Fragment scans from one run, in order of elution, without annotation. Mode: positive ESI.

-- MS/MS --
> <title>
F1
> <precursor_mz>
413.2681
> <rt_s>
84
质荷比, 相对强度
230.8963, 0.55
230.9343, 0.87
250.8958, 0.64
262.9370, 0.51
272.8899, 0.60
276.8888, 0.63
308.9031, 0.90
313.9032, 0.54
315.3788, 0.59
329.9962, 0.56
361.8617, 0.56
369.8887, 0.75
370.8878, 1.00
372.8739, 0.65

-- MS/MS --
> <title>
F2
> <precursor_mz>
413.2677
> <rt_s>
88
质荷比, 相对强度
274.8849, 0.35
276.8941, 0.39
281.8538, 0.34
294.9051, 1.00
311.8719, 0.32
316.8490, 0.36
319.8702, 0.37
320.9043, 0.34
331.8788, 0.32
332.8613, 0.32
333.8395, 0.33
351.8802, 0.38
370.8782, 0.41
373.8584, 0.32

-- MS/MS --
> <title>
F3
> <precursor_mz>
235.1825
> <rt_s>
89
质荷比, 相对强度
101.9501, 0.47
115.0064, 0.36
122.9531, 0.49
128.9640, 0.31
133.0188, 0.42
140.9607, 0.74
152.9560, 0.33
158.9703, 1.00
174.9507, 0.30
179.0237, 0.46
183.9100, 0.53
194.9337, 0.33
198.9267, 0.33
200.9257, 0.67

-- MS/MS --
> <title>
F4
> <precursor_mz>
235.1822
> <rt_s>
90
质荷比, 相对强度
115.0058, 0.73
120.9551, 0.40
133.0206, 0.36
140.9605, 0.61
158.9694, 1.00
161.0127, 0.38
176.9840, 0.60
178.9828, 0.58
179.0269, 0.39
182.9172, 0.40
198.9318, 0.38
200.9255, 0.97
212.9164, 0.38
216.9381, 0.73

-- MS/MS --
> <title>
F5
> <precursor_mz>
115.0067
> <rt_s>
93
质荷比, 相对强度
97.9591, 1.00
97.9926, 0.44

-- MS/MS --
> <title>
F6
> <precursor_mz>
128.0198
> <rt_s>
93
质荷比, 相对强度
97.9946, 1.00
116.9319, 0.98
118.9311, 0.27

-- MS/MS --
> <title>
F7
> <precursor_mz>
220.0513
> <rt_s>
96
质荷比, 相对强度
101.9518, 0.73
112.9909, 0.48
116.9340, 0.71
130.9764, 0.40
134.9427, 1.00
144.9653, 0.45
151.9387, 0.39
156.9370, 0.47
158.9579, 0.39
162.9725, 0.46
169.9434, 0.35
176.9015, 0.37
176.9385, 0.36
215.9326, 0.39

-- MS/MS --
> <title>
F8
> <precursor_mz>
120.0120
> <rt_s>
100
质荷比, 相对强度
106.0650, 0.48
116.9324, 1.00

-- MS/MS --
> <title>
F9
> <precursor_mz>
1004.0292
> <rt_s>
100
质荷比, 相对强度
380.1997, 0.06
571.7694, 0.08
792.7838, 0.09
800.2540, 0.10
829.9693, 0.05
846.6276, 0.08
928.5711, 0.06
943.9960, 1.00
944.0970, 0.11
944.1855, 0.09
944.9965, 0.20
946.0424, 0.07
946.0906, 0.05
957.2375, 0.05

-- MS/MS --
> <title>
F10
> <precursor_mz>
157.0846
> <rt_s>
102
质荷比, 相对强度
88.9518, 1.00
89.0307, 0.54
97.9591, 0.91
104.9440, 0.65
106.9633, 0.48
115.9741, 0.67
120.9209, 0.55
124.9790, 0.53
133.9779, 0.60
134.9406, 0.75
136.9490, 0.48
138.9639, 0.52
142.9926, 0.50
152.9509, 0.84

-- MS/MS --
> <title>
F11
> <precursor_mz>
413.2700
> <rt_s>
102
质荷比, 相对强度
188.9315, 0.62
220.9890, 0.63
270.8800, 0.78
292.9052, 0.79
300.1781, 0.59
319.2430, 0.59
332.8621, 0.68
334.8614, 0.59
336.8833, 0.91
344.3979, 0.65
370.8912, 1.00
372.8816, 0.79
392.8491, 0.59
395.0137, 0.60

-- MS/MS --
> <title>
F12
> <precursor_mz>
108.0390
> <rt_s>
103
质荷比, 相对强度
97.9965, 1.00

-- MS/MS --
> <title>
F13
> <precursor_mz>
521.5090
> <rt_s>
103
质荷比, 相对强度
310.9097, 0.43
324.9004, 0.45
388.8906, 1.00
390.8094, 0.44
394.9069, 0.46
420.8893, 0.38
423.8341, 0.40
429.8371, 0.38
442.4929, 0.41
451.4960, 0.67
452.8641, 0.40
498.5044, 0.41
507.5081, 0.39
519.3044, 0.47

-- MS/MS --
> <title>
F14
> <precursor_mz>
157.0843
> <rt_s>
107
质荷比, 相对强度
88.9537, 0.42
97.9591, 0.73
106.9721, 0.40
116.9320, 0.53
116.9664, 0.37
117.9651, 0.33
122.9485, 0.37
133.9767, 1.00
134.9428, 0.52
136.9395, 0.36
138.9529, 0.47
143.9630, 0.37
143.9832, 0.58
152.9570, 0.52

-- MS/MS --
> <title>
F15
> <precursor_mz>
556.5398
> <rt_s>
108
质荷比, 相对强度
211.0358, 0.50
389.8412, 0.54
395.4727, 0.83
424.4858, 0.50
451.9794, 0.54
462.8201, 0.54
466.7830, 0.52
472.7069, 0.51
499.0011, 0.67
507.5215, 0.63
515.0501, 0.53
518.5129, 1.00
519.0233, 0.83
527.5320, 0.54

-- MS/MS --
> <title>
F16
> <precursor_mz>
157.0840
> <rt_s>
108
质荷比, 相对强度
97.9571, 0.44
106.9639, 0.33
115.9711, 0.67
115.9913, 0.37
116.9325, 1.00
116.9659, 0.34
120.9375, 0.35
121.0253, 0.37
124.9749, 0.33
133.9806, 0.91
134.9456, 0.41
137.9406, 0.34
142.9864, 0.32
152.9525, 0.33

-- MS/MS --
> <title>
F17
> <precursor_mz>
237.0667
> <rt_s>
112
质荷比, 相对强度
96.9963, 0.54
101.9483, 0.44
115.0065, 0.86
158.9695, 0.65
161.0149, 0.77
169.9434, 0.49
176.9805, 0.72
179.0242, 0.54
183.9150, 0.48
200.9261, 0.50
216.9348, 0.58
218.9416, 1.00
219.9323, 0.52
234.9419, 0.72

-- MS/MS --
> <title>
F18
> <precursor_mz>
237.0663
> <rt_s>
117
质荷比, 相对强度
96.9955, 0.61
101.9477, 0.99
112.9900, 0.73
115.0084, 1.00
123.9536, 0.35
140.9626, 0.43
158.9696, 0.61
161.0103, 0.85
168.9667, 0.36
176.9815, 0.69
179.0239, 0.75
191.9415, 0.43
200.9315, 0.54
234.9420, 0.54

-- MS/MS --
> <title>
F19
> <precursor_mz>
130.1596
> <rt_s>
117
质荷比, 相对强度
89.4650, 0.50
97.9926, 0.36
116.4676, 0.50
116.9334, 1.00

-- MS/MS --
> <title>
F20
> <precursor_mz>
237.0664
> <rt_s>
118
质荷比, 相对强度
101.9509, 0.57
115.0061, 0.56
140.9593, 0.49
150.9541, 0.48
158.9740, 0.62
159.9757, 0.44
161.0130, 1.00
178.9866, 0.44
179.0256, 0.60
187.9327, 0.47
200.9223, 0.49
201.9478, 0.43
204.9312, 0.45
218.9392, 0.94

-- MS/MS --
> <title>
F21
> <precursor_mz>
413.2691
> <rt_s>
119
质荷比, 相对强度
225.9454, 0.59
241.9115, 0.59
251.9098, 0.61
290.9043, 0.91
294.8129, 0.59
296.8839, 0.68
304.3787, 0.65
305.8909, 0.59
308.9106, 1.00
310.8711, 0.59
314.9124, 0.81
330.9283, 0.99
340.8907, 0.63
346.8731, 0.73

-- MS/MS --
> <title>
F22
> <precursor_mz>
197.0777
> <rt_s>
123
质荷比, 相对强度
101.9603, 0.23
117.9327, 0.25
120.9406, 0.23
122.9582, 0.24
138.9523, 0.87
150.9541, 0.22
152.9544, 0.25
155.0156, 0.24
156.9634, 1.00
157.9058, 0.22
158.9706, 0.22
170.9672, 0.21
174.9736, 0.94
178.9216, 0.23

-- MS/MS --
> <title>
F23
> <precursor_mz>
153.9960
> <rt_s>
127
质荷比, 相对强度
114.0511, 0.18
116.9322, 0.55
117.9327, 0.13
124.0101, 0.20
124.9758, 0.20
132.0217, 0.13
134.9428, 1.00
134.9834, 0.15
135.0405, 0.12
135.9414, 0.24
135.9934, 0.14
136.9492, 0.28
142.9857, 0.18
152.1350, 0.16

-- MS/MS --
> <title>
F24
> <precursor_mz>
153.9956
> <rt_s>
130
质荷比, 相对强度
106.9633, 0.12
113.9640, 0.09
115.0052, 0.09
116.9308, 0.71
118.9203, 0.09
124.0143, 0.11
124.9757, 0.17
133.0206, 0.10
133.9814, 0.17
134.9436, 1.00
135.9438, 0.10
136.9358, 0.09
137.9663, 0.08
142.9815, 0.12

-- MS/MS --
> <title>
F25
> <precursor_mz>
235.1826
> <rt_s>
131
质荷比, 相对强度
97.9946, 0.25
101.9501, 0.35
122.9498, 0.30
133.0188, 0.55
140.9587, 1.00
150.9565, 0.27
158.9715, 0.36
160.9655, 0.26
161.0150, 0.50
176.9807, 0.43
198.9336, 0.57
200.9253, 0.35
216.9337, 0.33
218.9388, 0.43

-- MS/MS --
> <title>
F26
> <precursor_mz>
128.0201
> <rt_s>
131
质荷比, 相对强度
97.9897, 0.32
116.0020, 0.34
116.9334, 1.00
117.9327, 0.45

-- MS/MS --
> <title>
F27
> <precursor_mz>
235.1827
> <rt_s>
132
质荷比, 相对强度
140.9596, 0.79
141.9618, 0.67
154.9314, 0.36
156.9320, 0.37
158.9697, 0.57
161.0145, 0.79
168.9072, 0.38
174.9845, 0.59
176.9831, 0.61
179.0239, 1.00
198.9189, 0.64
200.9267, 0.57
216.9574, 0.41
218.9360, 0.53

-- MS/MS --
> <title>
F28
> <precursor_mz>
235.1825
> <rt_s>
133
质荷比, 相对强度
112.9924, 0.43
115.0059, 0.40
131.9760, 0.41
138.9639, 0.37
140.9600, 0.37
158.9709, 0.38
160.9110, 0.35
168.9265, 0.31
176.9820, 0.54
179.0232, 0.32
182.9124, 0.29
198.9175, 0.52
200.9269, 1.00
216.9349, 0.30

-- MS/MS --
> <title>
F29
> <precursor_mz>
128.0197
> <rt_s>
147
质荷比, 相对强度
115.0074, 0.30
116.9342, 1.00
120.9428, 0.36

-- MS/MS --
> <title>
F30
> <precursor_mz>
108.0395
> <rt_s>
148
质荷比, 相对强度
88.2755, 0.14
98.9841, 1.00

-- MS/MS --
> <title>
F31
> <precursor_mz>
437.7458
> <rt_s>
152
质荷比, 相对强度
127.0887, 1.00
147.0768, 0.74
155.0864, 0.76
186.1271, 0.88
252.1361, 0.94
262.9288, 0.79
312.8885, 0.79
346.8990, 0.90
360.7079, 0.77
365.9543, 0.76
368.8733, 0.76
377.3760, 0.76
378.8504, 0.74
385.8669, 0.87

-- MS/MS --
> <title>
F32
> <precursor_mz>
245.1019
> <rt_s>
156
质荷比, 相对强度
97.1022, 0.50
114.9199, 0.47
161.9528, 0.46
162.9436, 0.92
163.9751, 0.57
170.9620, 0.54
177.8875, 0.52
178.9082, 0.56
186.0592, 0.50
186.9724, 0.46
200.9535, 0.49
210.9260, 0.52
230.9326, 0.55
239.9382, 1.00

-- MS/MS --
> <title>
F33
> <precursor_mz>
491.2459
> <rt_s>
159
质荷比, 相对强度
137.0654, 0.83
289.1542, 0.89
297.1651, 0.92
310.8711, 0.85
328.2018, 0.80
387.9024, 0.83
391.1586, 0.81
395.1679, 0.92
406.3631, 0.80
418.3942, 1.00
422.1722, 0.91
424.8392, 0.84
437.5292, 0.94
438.3539, 0.90

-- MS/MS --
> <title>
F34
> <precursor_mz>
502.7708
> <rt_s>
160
质荷比, 相对强度
213.1371, 0.37
244.1283, 0.59
319.8869, 0.36
336.8754, 0.38
341.1841, 1.00
342.1817, 0.54
366.2209, 0.39
377.8710, 0.36
382.3214, 0.36
408.9307, 0.39
411.0181, 0.39
413.4668, 0.36
426.8385, 0.33
430.2291, 0.33

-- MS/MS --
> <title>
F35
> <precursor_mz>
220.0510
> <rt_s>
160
质荷比, 相对强度
101.9512, 1.00
115.0116, 0.51
119.0483, 0.49
122.9515, 0.45
133.0986, 0.41
134.9383, 0.79
149.0116, 0.57
152.9548, 0.43
153.9520, 0.54
157.9808, 0.44
158.9704, 0.44
161.0145, 0.46
173.9308, 0.56
200.9479, 0.51

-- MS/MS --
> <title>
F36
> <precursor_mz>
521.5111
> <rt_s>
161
质荷比, 相对强度
294.9872, 0.34
360.7193, 0.34
370.8799, 0.44
388.8999, 1.00
412.3587, 0.35
442.4670, 0.36
442.4932, 0.52
450.2421, 0.35
451.5056, 0.43
458.8383, 0.34
477.7613, 0.38
481.4835, 0.42
497.3106, 0.36
498.4853, 0.46

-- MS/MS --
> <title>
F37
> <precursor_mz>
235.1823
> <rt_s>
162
质荷比, 相对强度
101.9543, 0.57
122.9471, 0.91
140.9593, 1.00
146.9175, 0.56
156.9768, 0.54
158.9750, 0.69
161.0195, 0.54
185.9072, 0.60
185.9533, 0.54
191.9442, 0.54
199.9166, 0.76
200.9273, 0.87
200.9455, 0.54
216.9372, 0.66

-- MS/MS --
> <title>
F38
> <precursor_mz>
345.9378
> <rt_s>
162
质荷比, 相对强度
201.1200, 0.59
239.0690, 0.70
240.9390, 0.78
256.9050, 1.00
258.9218, 0.76
267.1230, 0.67
272.1655, 0.65
275.9874, 0.73
280.1757, 0.80
282.0409, 0.59
295.1205, 0.57
300.9475, 0.70
303.9691, 0.61
317.9002, 0.62

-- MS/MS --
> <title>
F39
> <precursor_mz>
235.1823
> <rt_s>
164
质荷比, 相对强度
125.9353, 0.34
140.9630, 0.51
158.9303, 0.35
158.9711, 0.54
164.9245, 0.43
164.9986, 0.33
174.9389, 0.32
177.9167, 0.33
179.0307, 0.35
196.9310, 0.33
198.9224, 0.50
200.9263, 0.72
216.9294, 0.32
218.9386, 1.00

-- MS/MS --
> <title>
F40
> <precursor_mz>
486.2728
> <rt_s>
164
质荷比, 相对强度
127.0896, 0.51
155.0830, 1.00
156.0835, 0.08
229.1595, 0.12
252.1373, 0.44
294.9030, 0.08
330.9257, 0.10
358.8695, 0.08
360.7089, 0.14
361.2148, 0.12
396.8471, 0.08
409.2354, 0.53
409.7348, 0.12
486.2747, 0.08

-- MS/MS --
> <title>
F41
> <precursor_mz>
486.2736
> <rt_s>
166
质荷比, 相对强度
127.0863, 0.71
155.0828, 1.00
244.1226, 0.26
252.1363, 0.74
325.6900, 0.25
330.9139, 0.22
361.2070, 0.22
383.3689, 0.24
408.8341, 0.24
409.2348, 0.43
431.2948, 0.26
477.2938, 0.27
479.7557, 0.27
486.2727, 0.23

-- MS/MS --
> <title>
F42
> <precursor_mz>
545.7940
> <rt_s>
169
质荷比, 相对强度
127.0865, 0.64
136.0630, 0.47
155.0823, 1.00
350.1910, 0.63
409.3333, 0.41
409.4621, 0.51
411.8456, 0.43
426.1480, 0.44
451.4972, 0.43
453.4784, 0.42
460.7544, 0.65
467.1975, 0.40
480.6803, 0.54
508.0126, 0.46

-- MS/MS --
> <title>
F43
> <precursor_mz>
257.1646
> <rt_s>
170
质荷比, 相对强度
113.0374, 0.46
115.0059, 0.66
124.9759, 0.43
133.9795, 0.52
140.9180, 0.77
169.9901, 0.49
176.9796, 0.46
182.9226, 0.61
188.9178, 0.45
188.9397, 0.42
198.9163, 0.48
218.9395, 0.46
236.9504, 1.00
248.9451, 0.46

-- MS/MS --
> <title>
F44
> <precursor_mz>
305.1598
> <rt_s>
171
质荷比, 相对强度
153.0224, 0.28
169.0185, 0.28
194.9102, 0.29
203.9182, 0.26
215.8921, 0.27
221.9311, 0.30
230.9367, 0.36
231.9378, 0.27
237.8857, 0.46
243.9097, 0.28
253.9089, 0.30
256.8954, 0.29
263.9076, 0.61
305.1560, 1.00

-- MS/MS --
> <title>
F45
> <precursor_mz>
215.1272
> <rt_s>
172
质荷比, 相对强度
116.9330, 0.53
117.9694, 0.49
122.9484, 0.63
124.9746, 0.42
127.0096, 0.45
135.9749, 0.46
140.9578, 0.94
142.9855, 0.45
145.0348, 0.52
147.9106, 0.47
148.9144, 0.46
158.9701, 1.00
175.9340, 0.43
193.9651, 0.53

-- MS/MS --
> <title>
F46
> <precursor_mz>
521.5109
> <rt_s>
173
质荷比, 相对强度
127.0906, 0.88
156.0854, 0.54
370.8887, 0.63
388.8969, 0.90
391.6626, 0.55
406.9048, 0.56
440.3687, 0.60
442.4840, 1.00
442.9860, 0.97
445.8063, 0.68
467.4298, 0.73
498.4899, 0.93
506.2355, 0.59
507.4979, 0.93

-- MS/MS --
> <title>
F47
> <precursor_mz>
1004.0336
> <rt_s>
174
质荷比, 相对强度
492.8338, 0.18
678.6973, 0.18
727.6912, 0.19
730.5823, 0.18
793.6525, 0.15
798.1609, 0.21
807.6518, 0.17
857.6540, 0.14
930.1241, 0.24
931.7150, 0.21
944.0016, 1.00
944.2283, 0.18
944.9951, 0.25
945.0380, 0.15

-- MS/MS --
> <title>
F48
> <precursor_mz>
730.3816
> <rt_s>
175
质荷比, 相对强度
155.0835, 0.36
157.0965, 0.19
244.1334, 1.00
245.1351, 0.34
252.1425, 0.26
331.1606, 0.26
332.1600, 0.29
349.1923, 0.40
537.2808, 0.23
567.3190, 0.24
575.7928, 0.21
576.8057, 0.19
633.7983, 0.21
704.7153, 0.21

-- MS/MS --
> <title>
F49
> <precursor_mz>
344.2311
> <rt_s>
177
质荷比, 相对强度
133.0876, 1.00
151.9362, 0.25
185.0128, 0.23
212.9193, 0.26
221.0956, 0.30
228.8987, 0.27
234.1373, 0.24
254.8453, 0.24
259.1460, 0.33
264.9092, 0.24
268.9150, 0.30
291.8993, 0.27
298.8899, 0.26
322.3762, 0.28

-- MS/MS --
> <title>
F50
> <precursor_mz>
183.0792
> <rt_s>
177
质荷比, 相对强度
97.9587, 0.71
97.9908, 0.38
101.9533, 0.39
115.9720, 0.33
117.0386, 0.33
122.9527, 0.41
124.9751, 0.83
133.9796, 0.47
138.9647, 0.36
140.9589, 0.40
142.9870, 1.00
145.0172, 0.36
158.9738, 0.87
176.9792, 0.35

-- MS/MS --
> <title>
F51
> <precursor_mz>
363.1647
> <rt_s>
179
质荷比, 相对强度
186.0945, 0.25
201.0861, 0.22
207.0563, 0.24
216.9280, 0.22
228.1165, 0.23
264.8542, 0.25
266.9116, 0.22
274.9081, 0.24
299.8954, 0.22
302.8900, 0.24
305.1563, 0.58
305.8861, 0.23
340.9238, 0.24
363.1686, 1.00

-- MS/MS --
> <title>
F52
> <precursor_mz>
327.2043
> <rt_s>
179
质荷比, 相对强度
142.0804, 0.55
177.0444, 0.45
187.1140, 0.46
188.9178, 0.47
213.9427, 0.45
223.1421, 0.56
239.9375, 1.00
241.1289, 0.45
244.1546, 0.44
251.9119, 0.44
253.1737, 0.44
255.8884, 0.46
264.9092, 0.44
269.9211, 0.47

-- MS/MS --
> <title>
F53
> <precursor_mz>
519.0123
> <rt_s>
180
质荷比, 相对强度
128.0908, 0.58
307.8327, 0.51
331.8461, 0.47
398.8677, 0.52
405.4128, 0.57
433.3431, 0.53
433.4727, 0.47
437.9248, 0.48
438.8499, 0.66
440.2685, 0.49
442.4775, 0.78
498.4917, 0.54
499.0030, 0.81
507.4963, 1.00

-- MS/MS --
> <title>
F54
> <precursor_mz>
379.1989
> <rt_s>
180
质荷比, 相对强度
194.9059, 0.51
221.8656, 0.46
257.8885, 0.45
258.8959, 0.49
270.9193, 0.43
276.8956, 0.58
280.9123, 0.83
299.9023, 0.94
304.8545, 0.49
319.1430, 0.67
321.3872, 0.46
332.2160, 0.54
334.9167, 0.49
347.1735, 1.00

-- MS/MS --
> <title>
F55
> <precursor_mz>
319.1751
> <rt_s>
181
质荷比, 相对强度
134.9418, 0.12
179.9079, 0.14
186.9071, 0.12
187.0160, 0.11
201.9195, 0.14
230.9317, 0.13
230.9870, 0.13
235.9222, 0.12
248.9399, 0.18
249.9069, 0.12
261.9021, 0.12
273.8952, 0.14
295.8492, 0.13
319.1770, 1.00

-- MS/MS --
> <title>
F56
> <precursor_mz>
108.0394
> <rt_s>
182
质荷比, 相对强度
90.2271, 0.14
97.9650, 1.00

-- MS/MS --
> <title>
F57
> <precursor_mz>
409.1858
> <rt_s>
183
质荷比, 相对强度
202.9474, 0.29
242.1684, 0.30
274.8984, 0.41
325.8876, 0.30
327.8738, 0.30
339.2228, 0.32
341.8468, 0.29
341.9645, 0.31
352.8767, 0.46
355.0643, 0.31
357.8598, 0.30
358.8959, 0.30
374.3549, 0.33
407.1966, 1.00

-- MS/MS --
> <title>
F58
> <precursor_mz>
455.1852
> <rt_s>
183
质荷比, 相对强度
233.0751, 0.37
290.1940, 0.33
298.1471, 0.33
325.0694, 0.33
328.8944, 0.31
330.8391, 0.34
336.8811, 0.51
353.1842, 0.33
364.8510, 0.33
365.1517, 0.32
379.8738, 0.34
431.7744, 0.31
435.2219, 1.00
453.2320, 0.82

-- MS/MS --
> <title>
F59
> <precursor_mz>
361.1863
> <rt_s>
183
质荷比, 相对强度
157.1015, 0.51
170.9620, 0.48
183.0150, 0.50
274.9007, 0.71
289.8755, 0.56
290.9072, 1.00
293.8807, 0.53
301.8942, 0.48
308.9070, 0.62
320.9038, 0.53
321.8976, 0.50
336.0759, 0.48
338.9104, 0.94
361.1879, 0.87

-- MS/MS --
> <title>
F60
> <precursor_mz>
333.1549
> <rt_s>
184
质荷比, 相对强度
194.9059, 0.38
207.8905, 0.23
215.8975, 0.19
230.9296, 0.28
244.9534, 0.19
245.8773, 0.31
260.9111, 0.19
270.9127, 0.19
290.9059, 0.28
291.9087, 0.20
294.8949, 0.23
300.9159, 0.21
303.2200, 0.22
333.1562, 1.00

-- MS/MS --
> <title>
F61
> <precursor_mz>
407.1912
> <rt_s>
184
质荷比, 相对强度
146.0191, 0.10
232.8540, 0.10
242.9061, 0.12
254.1151, 0.11
288.8970, 0.13
291.9052, 0.11
321.2088, 0.12
341.0598, 0.11
343.0953, 0.12
349.1889, 0.54
350.1887, 0.20
354.8843, 0.11
391.1928, 0.11
407.1915, 1.00

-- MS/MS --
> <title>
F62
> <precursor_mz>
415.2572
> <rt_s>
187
质荷比, 相对强度
133.0849, 1.00
224.8996, 0.23
267.1067, 0.22
270.9324, 0.21
299.8850, 0.22
306.3784, 0.24
308.9126, 0.27
315.1208, 0.24
324.9218, 0.23
328.3857, 0.22
338.9113, 0.32
368.8907, 0.33
377.3451, 0.25
388.2849, 0.21

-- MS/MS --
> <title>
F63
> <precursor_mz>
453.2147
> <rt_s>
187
质荷比, 相对强度
150.9614, 0.26
181.0576, 0.23
276.9239, 0.24
286.9350, 0.28
292.9569, 0.24
299.9264, 0.25
328.8258, 0.27
336.8863, 0.24
365.6612, 0.24
372.8777, 0.24
376.8890, 0.23
435.2189, 0.50
435.2443, 0.23
453.2144, 1.00

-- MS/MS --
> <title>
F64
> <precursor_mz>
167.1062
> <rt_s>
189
质荷比, 相对强度
97.9571, 0.29
104.9990, 0.49
105.9986, 0.61
118.0667, 0.36
131.0698, 0.12
134.9395, 1.00
134.9834, 0.60
135.9911, 0.22
142.9856, 0.52

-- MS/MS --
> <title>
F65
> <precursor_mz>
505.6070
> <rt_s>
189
质荷比, 相对强度
188.0712, 0.52
205.1008, 0.70
298.0544, 0.58
354.1835, 0.47
359.8710, 0.47
375.6653, 0.44
388.8879, 0.78
390.8399, 0.44
392.1916, 0.48
400.3437, 0.46
408.8462, 0.52
419.3473, 0.45
437.2379, 1.00
489.2572, 0.51

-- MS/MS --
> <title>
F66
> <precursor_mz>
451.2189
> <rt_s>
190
质荷比, 相对强度
125.0947, 0.11
197.1489, 0.13
230.0503, 0.11
252.9806, 0.13
289.9297, 0.12
292.8308, 0.11
298.8727, 0.11
300.3712, 0.14
318.8484, 0.11
366.2361, 0.14
393.2105, 0.32
393.2673, 0.11
431.2039, 0.11
451.2168, 1.00

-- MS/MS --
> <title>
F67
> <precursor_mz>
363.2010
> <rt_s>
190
质荷比, 相对强度
210.0828, 0.44
261.8844, 0.51
274.8974, 0.52
284.8767, 0.37
285.8808, 0.40
286.8730, 0.38
288.8598, 0.40
303.3795, 0.42
310.9237, 0.38
318.9043, 0.40
329.8902, 0.38
338.9057, 0.49
355.3156, 0.42
363.2034, 1.00

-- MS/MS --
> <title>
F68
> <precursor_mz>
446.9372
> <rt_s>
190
质荷比, 相对强度
188.0752, 0.40
258.1026, 0.37
271.9193, 0.36
293.1613, 0.36
352.8735, 0.39
354.2360, 0.38
370.8862, 0.78
372.8957, 0.41
388.8980, 1.00
389.8958, 0.49
399.7148, 0.38
405.9259, 0.37
406.8607, 0.41
427.6736, 0.42

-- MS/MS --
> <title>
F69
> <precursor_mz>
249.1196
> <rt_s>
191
质荷比, 相对强度
145.0171, 0.43
152.0604, 0.42
161.0113, 0.29
161.0651, 0.57
163.0271, 0.26
172.9663, 0.27
183.0808, 0.55
189.0455, 0.88
200.9477, 0.25
205.0916, 0.84
207.0536, 0.47
227.1058, 1.00
233.0711, 0.85
249.1178, 0.72

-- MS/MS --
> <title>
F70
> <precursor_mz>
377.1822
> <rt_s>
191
质荷比, 相对强度
211.1255, 0.26
216.8841, 0.29
216.9075, 0.26
252.8723, 0.27
258.9122, 0.25
267.9172, 0.26
276.8932, 0.31
289.9127, 0.27
302.8943, 0.26
307.9270, 0.27
328.8872, 0.33
329.8877, 0.29
337.8916, 0.27
377.1844, 1.00

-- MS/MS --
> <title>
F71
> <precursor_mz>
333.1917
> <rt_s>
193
质荷比, 相对强度
110.0673, 0.36
196.9171, 0.40
216.9222, 0.38
226.9037, 0.34
232.9330, 0.56
241.9207, 0.35
253.0661, 0.38
254.9788, 0.36
290.8910, 0.61
291.9222, 0.34
294.9235, 0.45
294.9701, 0.35
310.9237, 0.42
333.1926, 1.00

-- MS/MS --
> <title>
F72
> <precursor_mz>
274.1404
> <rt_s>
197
质荷比, 相对强度
121.0720, 0.37
140.9582, 0.36
161.0650, 0.36
170.9620, 0.63
180.0414, 0.40
180.9505, 0.60
198.9295, 1.00
213.9834, 0.38
215.0269, 0.45
223.9277, 0.39
231.9862, 0.37
234.9499, 0.37
240.9377, 0.36
241.9393, 0.37

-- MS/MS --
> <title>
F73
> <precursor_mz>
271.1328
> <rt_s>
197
质荷比, 相对强度
160.9943, 0.50
170.0135, 0.51
174.0743, 0.50
191.9415, 0.53
192.9492, 0.56
201.9450, 0.53
221.9313, 0.51
227.1043, 0.52
230.9386, 0.76
233.0748, 1.00
235.9100, 0.53
249.1184, 0.73
261.9955, 0.55
271.1334, 0.99

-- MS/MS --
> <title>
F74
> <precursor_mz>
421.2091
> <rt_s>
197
质荷比, 相对强度
163.1377, 0.16
203.0665, 0.13
211.0763, 0.14
258.1619, 0.13
259.9540, 0.14
285.1276, 0.15
286.9283, 0.14
313.9031, 0.13
323.8573, 0.17
326.9771, 0.14
359.2466, 0.26
397.6682, 0.13
417.1888, 0.14
421.2066, 1.00

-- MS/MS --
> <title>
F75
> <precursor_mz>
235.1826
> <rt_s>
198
质荷比, 相对强度
112.9231, 0.57
122.9469, 0.38
124.9590, 0.38
132.9058, 0.43
140.9632, 1.00
150.9712, 0.39
158.9679, 0.72
161.0145, 0.65
173.9337, 0.40
174.9928, 0.36
179.0220, 0.45
191.9387, 0.39
200.9277, 0.38
233.0666, 0.36

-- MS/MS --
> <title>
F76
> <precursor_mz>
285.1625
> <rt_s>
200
质荷比, 相对强度
115.0095, 0.60
122.0616, 0.63
133.0864, 0.85
144.0704, 1.00
173.9676, 0.60
192.0790, 0.56
211.9591, 0.60
215.0228, 0.63
230.8963, 0.67
236.9382, 0.61
244.9328, 0.76
262.9317, 0.85
269.9276, 0.69
280.9357, 0.61

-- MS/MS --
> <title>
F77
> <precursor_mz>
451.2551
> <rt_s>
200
质荷比, 相对强度
200.0658, 0.24
217.0717, 0.24
272.9014, 0.40
282.7231, 0.33
302.2263, 0.29
303.1854, 0.26
326.1535, 0.31
330.3469, 0.24
332.8584, 0.24
341.1480, 0.24
364.1519, 0.28
368.8880, 0.25
376.9083, 0.26
451.2516, 1.00

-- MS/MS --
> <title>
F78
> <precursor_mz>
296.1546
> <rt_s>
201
质荷比, 相对强度
117.9953, 0.43
121.0216, 0.36
147.1178, 0.35
160.9907, 0.46
161.0140, 1.00
178.0017, 0.51
188.8986, 0.36
195.0587, 0.36
230.9336, 0.42
232.9288, 0.38
241.9548, 0.37
268.2333, 0.36
273.1283, 0.70
294.1496, 0.36

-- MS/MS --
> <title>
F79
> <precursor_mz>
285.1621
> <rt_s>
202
质荷比, 相对强度
157.0192, 0.64
177.1689, 0.65
198.9189, 1.00
200.9563, 0.64
204.9625, 0.80
214.9598, 0.94
225.9993, 0.94
230.9342, 0.74
232.0566, 0.76
237.9041, 0.65
244.9234, 0.76
280.8990, 0.66
283.1602, 0.70
285.1643, 0.68

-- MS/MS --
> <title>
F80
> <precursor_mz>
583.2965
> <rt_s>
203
质荷比, 相对强度
214.0912, 0.15
342.1449, 0.22
381.2287, 0.15
398.9034, 0.15
441.8711, 0.16
461.7289, 0.15
464.8579, 0.17
465.2680, 0.18
475.3283, 0.15
476.8438, 0.17
484.8781, 0.18
489.4949, 0.16
507.2749, 0.15
583.2947, 1.00

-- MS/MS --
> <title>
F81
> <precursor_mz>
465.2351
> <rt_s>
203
质荷比, 相对强度
110.0684, 0.29
232.9390, 0.24
233.0423, 0.25
238.0484, 0.25
261.9247, 0.25
310.9386, 0.27
330.9259, 0.27
334.8584, 0.41
352.8739, 0.39
355.8597, 0.27
356.8891, 0.26
393.8318, 0.27
407.2180, 0.25
465.2366, 1.00

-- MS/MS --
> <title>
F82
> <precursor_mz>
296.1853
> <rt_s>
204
质荷比, 相对强度
117.9984, 0.36
131.0698, 0.32
135.0816, 0.31
141.9523, 0.33
161.0156, 1.00
162.0161, 0.32
178.1318, 0.33
179.0254, 0.51
213.9601, 0.32
214.9208, 0.49
232.9361, 0.62
240.9404, 0.33
264.9676, 0.35
279.9315, 0.32

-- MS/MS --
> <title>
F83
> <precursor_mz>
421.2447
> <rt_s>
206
质荷比, 相对强度
115.0735, 0.25
149.0237, 0.26
246.9645, 0.25
288.9275, 0.25
295.1984, 0.26
299.2030, 0.25
314.0795, 0.26
332.9673, 0.25
351.3539, 0.29
361.7292, 0.25
372.8585, 0.27
384.1837, 0.27
419.2254, 0.31
421.2398, 1.00

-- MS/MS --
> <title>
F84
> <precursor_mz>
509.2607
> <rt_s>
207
质荷比, 相对强度
137.0818, 0.08
228.0924, 0.07
230.0714, 0.09
248.1450, 0.07
276.8940, 0.07
279.1472, 0.07
366.8762, 0.07
370.8906, 0.07
372.8957, 0.11
387.8475, 0.08
398.8637, 0.08
412.8317, 0.07
414.8641, 0.09
509.2617, 1.00

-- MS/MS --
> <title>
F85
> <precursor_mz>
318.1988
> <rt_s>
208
质荷比, 相对强度
124.0781, 1.00
129.0544, 0.41
185.0561, 0.44
195.9074, 0.39
213.9252, 0.40
234.9298, 0.54
242.9774, 0.43
259.9604, 0.44
260.9208, 0.44
281.2326, 0.40
290.9002, 0.39
296.9256, 0.81
297.9135, 0.51
299.9126, 0.44

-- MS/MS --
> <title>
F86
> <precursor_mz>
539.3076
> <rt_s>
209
质荷比, 相对强度
150.9673, 0.07
207.0878, 0.06
317.1519, 0.08
356.8365, 0.06
368.9643, 0.07
370.3112, 0.07
379.2340, 0.07
395.4826, 0.16
424.4677, 0.06
442.4930, 0.06
472.7978, 0.07
480.2397, 0.06
497.2352, 0.07
539.3087, 1.00

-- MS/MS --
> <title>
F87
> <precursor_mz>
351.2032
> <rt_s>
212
质荷比, 相对强度
91.0361, 0.27
133.0881, 1.00
144.0791, 0.66
160.0286, 0.23
177.1133, 0.55
186.9234, 0.28
244.9624, 0.27
265.1749, 0.23
286.9203, 0.31
290.9003, 0.24
292.9603, 0.27
297.9100, 0.23
311.0676, 0.28
349.1838, 0.38

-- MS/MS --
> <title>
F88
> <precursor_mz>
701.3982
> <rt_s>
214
质荷比, 相对强度
129.0702, 0.14
133.0894, 0.15
366.1789, 0.14
414.6898, 0.15
423.2156, 0.16
474.8468, 0.15
479.7905, 0.18
529.4352, 0.20
561.2582, 0.17
562.7538, 0.16
586.7277, 0.16
691.4122, 0.17
697.3539, 0.16
701.3978, 1.00

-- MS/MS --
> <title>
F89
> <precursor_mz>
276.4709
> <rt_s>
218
质荷比, 相对强度
134.9431, 0.70
162.9359, 0.24
174.0778, 0.32
198.9629, 0.28
200.9535, 0.22
221.1247, 0.24
221.9295, 0.28
223.9158, 0.22
230.9304, 0.24
231.9408, 0.25
234.9585, 0.24
235.1403, 0.24
259.1821, 1.00
260.1828, 0.53

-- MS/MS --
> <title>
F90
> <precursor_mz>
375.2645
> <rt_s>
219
质荷比, 相对强度
113.0628, 0.20
116.1074, 0.18
158.1204, 1.00
178.1212, 0.21
233.0687, 0.19
292.9058, 0.19
294.9019, 0.34
302.3716, 0.19
313.9984, 0.21
322.8969, 0.21
330.9217, 0.22
336.8714, 0.23
354.8829, 0.19
372.9008, 0.22

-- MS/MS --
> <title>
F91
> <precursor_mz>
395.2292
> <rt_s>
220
质荷比, 相对强度
102.0669, 0.44
133.0874, 1.00
166.0880, 0.51
211.9562, 0.45
234.0521, 0.50
290.8725, 0.43
294.3551, 0.48
306.8907, 0.43
310.3765, 0.45
319.9011, 0.44
336.8827, 0.60
348.8984, 0.44
354.9012, 0.60
359.8888, 0.58

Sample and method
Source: Homo sapiens
MS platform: maXis
Preparation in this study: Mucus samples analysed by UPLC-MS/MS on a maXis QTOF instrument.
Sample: material: sinus mucus
Study: CF sinusitis samples
Keywords: cystic fibrosis, sinusitis, sputum
